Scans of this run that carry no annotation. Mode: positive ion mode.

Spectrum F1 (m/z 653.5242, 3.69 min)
strong (>30%): 413.311 653.523
medium (5-30%): 95.083 105.073 106.075 125.092 151.145 163.148 179.088 282.276 295.287 296.200 311.295 341.309 358.362 385.188 403.278 404.733 417.056 428.276 449.317 519.228 585.572 609.405 621.551 625.376

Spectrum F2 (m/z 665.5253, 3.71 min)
strong (>30%): 665.533
weak (<5%): 57.070 311.292 553.331 554.333 609.388 609.414 663.298

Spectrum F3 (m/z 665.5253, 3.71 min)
strong (>30%): 665.532
weak (<5%): 55.018 57.072 58.076 140.114 188.823 271.107 283.263 310.843 311.291 312.289 324.256 384.136 391.354 437.312 440.198 441.225 442.213 495.252 496.268 497.257 551.339 553.329 553.361 554.337 607.418 608.383 661.954

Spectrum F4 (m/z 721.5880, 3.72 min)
strong (>30%): 721.591
weak (<5%): 59.060 197.083 505.300 527.297

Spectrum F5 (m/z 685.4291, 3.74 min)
strong (>30%): 685.438

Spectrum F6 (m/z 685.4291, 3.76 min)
strong (>30%): 685.439
weak (<5%): 685.554 685.795

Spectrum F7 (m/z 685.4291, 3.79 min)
strong (>30%): 685.438

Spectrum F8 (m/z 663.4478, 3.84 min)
strong (>30%): 439.202 495.268 496.267
medium (5-30%): 57.070 135.115 311.291 383.138 440.203 441.204 443.399 497.272 551.328 552.354
weak (<5%): 327.073 384.146 607.390

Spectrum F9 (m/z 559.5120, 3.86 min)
strong (>30%): 559.518
weak (<5%): 534.724

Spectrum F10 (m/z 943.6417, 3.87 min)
strong (>30%): 943.652
weak (<5%): 530.255 549.302 660.490 789.363 855.798 938.305

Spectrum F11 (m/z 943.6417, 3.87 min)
strong (>30%): 943.649
weak (<5%): 324.215 391.896 529.332 589.438 656.584 657.472 658.464 659.469 849.578 865.740 937.945 938.233 938.538 939.682 941.740

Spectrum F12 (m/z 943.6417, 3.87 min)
strong (>30%): 943.645
medium (5-30%): 59.047 226.947 658.466 659.492
weak (<5%): 233.134 348.240 437.284 529.336 601.426 605.444 627.455 660.383 660.478 660.737 673.449 673.483 677.484 773.629 798.672 828.563 876.032 939.672 941.920

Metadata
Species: Antarctic bacteria
Acquired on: Agilent QTOF
This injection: treatment: sodium nitroprusside (SNP); medium: ISP2
Project: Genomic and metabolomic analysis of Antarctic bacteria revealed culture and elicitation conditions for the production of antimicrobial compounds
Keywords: Metabolome, Antarctic, Bacteria
MassIVE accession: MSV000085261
